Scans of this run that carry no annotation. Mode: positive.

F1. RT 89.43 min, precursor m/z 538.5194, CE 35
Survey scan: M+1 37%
208.9325:3 301.2766:3 345.4293:2 385.4020:3 520.7951:13 521.4420:100

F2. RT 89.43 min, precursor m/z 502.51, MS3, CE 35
173.1266:2 181.0358:2 264.3162:10 319.1997:2 443.4031:100

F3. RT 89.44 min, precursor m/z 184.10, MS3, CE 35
59.9981:100 85.9537:85

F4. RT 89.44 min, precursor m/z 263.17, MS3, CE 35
95.3431:6 106.8802:3 137.0878:2 149.1383:11 151.1140:3 152.8241:3 165.0309:5 175.1047:17 203.2881:2 245.2163:100

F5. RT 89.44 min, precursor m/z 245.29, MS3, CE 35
94.8785:51 105.1211:17 119.1342:11 133.3819:40 147.0155:100 175.0900:26 187.7472:18 189.2187:31 203.1744:43

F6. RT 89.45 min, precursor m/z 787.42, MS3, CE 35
373.4374:75 385.3483:23 397.3432:42 415.2113:45 637.1471:58 639.4123:25 699.3308:100 743.3784:56

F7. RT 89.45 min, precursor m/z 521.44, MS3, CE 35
237.3442:7 264.3339:41 265.3279:52 283.2932:8 319.3431:11 491.5690:100 503.4940:24

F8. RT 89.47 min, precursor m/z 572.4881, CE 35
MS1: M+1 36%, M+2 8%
299.2609:17 327.2733:45 355.3502:16 383.3644:26 387.1994:3 411.3884:26 439.5034:100 467.4852:5 554.2848:11

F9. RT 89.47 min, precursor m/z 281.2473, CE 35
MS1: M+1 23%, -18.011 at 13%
153.1194:2 171.1244:7 179.1021:4 183.0651:7 185.0426:9 197.1242:7 205.2200:4 211.0304:6 221.1316:4 225.1631:10 239.3036:3 245.1919:15 263.1644:100

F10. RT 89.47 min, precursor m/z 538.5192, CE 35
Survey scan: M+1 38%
306.2715:3 338.6942:3 353.2036:3 465.4760:4 497.3205:3 502.5684:3 521.5435:100 522.1747:4 525.1212:2

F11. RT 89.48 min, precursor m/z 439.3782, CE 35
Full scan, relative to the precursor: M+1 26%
137.0506:26 138.8535:11 155.0063:69 183.1489:25 210.9373:37 218.9301:14 277.3287:34 296.8956:27 298.0423:100 365.0462:27 381.4295:10 383.1505:22 398.4080:18 421.3484:75 422.3185:20 429.8800:87

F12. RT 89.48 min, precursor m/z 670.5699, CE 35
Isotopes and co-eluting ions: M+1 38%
298.9851:4 355.6628:18 383.2615:13 397.3235:18 425.3409:14 453.3915:5 457.4399:2 509.5576:4 523.5114:4 537.4869:22 550.3091:3 565.5497:100 603.7198:3 634.2266:5 635.0883:12 652.6100:21 653.3552:3

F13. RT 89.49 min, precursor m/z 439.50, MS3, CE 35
126.9728:66 150.8859:11 154.8891:18 165.0516:13 176.1862:23 183.0618:82 192.9730:27 210.9604:100 239.1612:39

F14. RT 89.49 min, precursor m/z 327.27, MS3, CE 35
94.7930:6 98.8709:13 136.7286:6 154.9994:100

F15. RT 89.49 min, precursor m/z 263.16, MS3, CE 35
93.0159:4 108.9361:3 113.1601:4 118.9358:6 121.0482:5 122.7850:4 123.4252:2 132.9467:4 135.0750:3 149.1039:3 151.3806:7 161.0833:7 163.3315:9 164.9612:3 175.1378:6 181.4253:2 205.1927:10 245.1609:100 245.8164:2

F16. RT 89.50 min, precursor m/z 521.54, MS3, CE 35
183.1187:6 237.5719:11 253.4053:7 257.3035:11 264.3130:100 265.2702:58 282.5243:9 283.5648:10 462.7614:3 491.5731:20 493.4996:11 503.5820:63

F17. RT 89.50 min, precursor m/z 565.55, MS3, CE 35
193.2468:27 225.0983:20 245.1974:20 263.2534:100

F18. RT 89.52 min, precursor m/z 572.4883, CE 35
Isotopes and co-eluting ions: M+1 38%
295.2957:4 299.2536:20 327.2773:64 355.4130:17 383.3702:31 411.3740:26 439.4677:100 467.5313:3 554.3357:13

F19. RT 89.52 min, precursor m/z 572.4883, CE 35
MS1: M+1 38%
299.2005:27 300.2183:9 327.2459:69 328.3156:27 355.3407:24 356.4243:6 383.3499:35 384.3760:15 411.4186:26 412.3820:15 439.4297:100 440.4013:59 468.1565:2 555.2696:14

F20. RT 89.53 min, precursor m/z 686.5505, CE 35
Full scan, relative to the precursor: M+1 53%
216.2355:3 269.3392:6 338.2715:24 355.3130:100 383.3661:63 384.3593:13 397.4742:11 425.2938:5 426.4714:6 437.8610:6 459.1682:5 465.7098:17 493.4070:3 521.5743:20 527.3724:11 532.8195:3 538.6074:5 539.8898:4 546.3627:22 546.9683:13 549.6967:15 565.3179:37 566.4713:20 567.4899:44 581.2099:4 598.3975:10 601.4255:3 637.5705:60 677.7468:28

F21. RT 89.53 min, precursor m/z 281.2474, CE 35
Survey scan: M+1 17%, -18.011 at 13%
124.8869:2 155.0111:6 169.0455:2 171.1298:3 183.1629:3 197.0193:5 211.1502:7 223.1838:3 225.1101:7 235.0341:4 239.1796:4 245.1836:20 250.0559:3 263.2104:100

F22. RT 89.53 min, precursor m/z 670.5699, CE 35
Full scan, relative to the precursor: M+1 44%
355.2452:29 383.4137:12 397.2791:22 425.3672:30 465.5032:3 497.2965:2 520.5962:3 521.2667:2 537.5507:41 565.5683:100 582.2849:4 603.7753:3 639.6448:3 652.8083:76 653.5522:5

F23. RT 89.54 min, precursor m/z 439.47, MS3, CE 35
138.8812:11 151.2516:6 154.8847:55 178.8893:32 183.1639:62 193.3184:16 211.1766:100 239.3215:13

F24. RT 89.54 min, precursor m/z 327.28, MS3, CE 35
94.9171:8 98.9515:50 154.8110:100

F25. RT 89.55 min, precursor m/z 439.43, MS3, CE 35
127.0430:14 137.1967:24 151.0896:20 154.9919:11 181.2570:29 182.9351:43 211.3098:100 239.0742:19 261.6434:75 269.3167:29 347.3890:18

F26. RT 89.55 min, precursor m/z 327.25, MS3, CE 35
94.9109:7 155.0272:100

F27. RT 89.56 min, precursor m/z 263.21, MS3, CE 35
133.0864:3 134.9936:2 147.1547:9 149.1640:3 161.2973:3 163.1164:3 165.0501:4 179.0294:3 189.3428:4 235.3923:5 245.2724:100

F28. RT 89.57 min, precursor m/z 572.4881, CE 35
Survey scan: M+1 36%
299.3048:16 313.3838:5 327.3189:51 355.3215:19 383.3866:27 439.4049:100 467.3271:4 554.2975:15

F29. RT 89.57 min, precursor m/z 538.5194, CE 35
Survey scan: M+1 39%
520.5133:100

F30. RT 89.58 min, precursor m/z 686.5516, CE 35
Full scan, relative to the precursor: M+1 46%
259.0331:33 327.7300:20 331.1337:33 354.9731:13 356.3863:12 381.4641:24 383.2799:81 397.2521:13 401.8448:18 404.1384:19 409.4247:42 427.4062:9 521.4324:71 538.6097:16 549.6606:72 566.5125:29 583.4746:8 637.3413:30 640.4152:13 647.0948:100 669.6210:38 675.5956:13 676.5839:12

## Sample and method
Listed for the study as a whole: food metagenome, blank sample
Acquired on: LTQ-FT (Thermo Fisher Scientific)
This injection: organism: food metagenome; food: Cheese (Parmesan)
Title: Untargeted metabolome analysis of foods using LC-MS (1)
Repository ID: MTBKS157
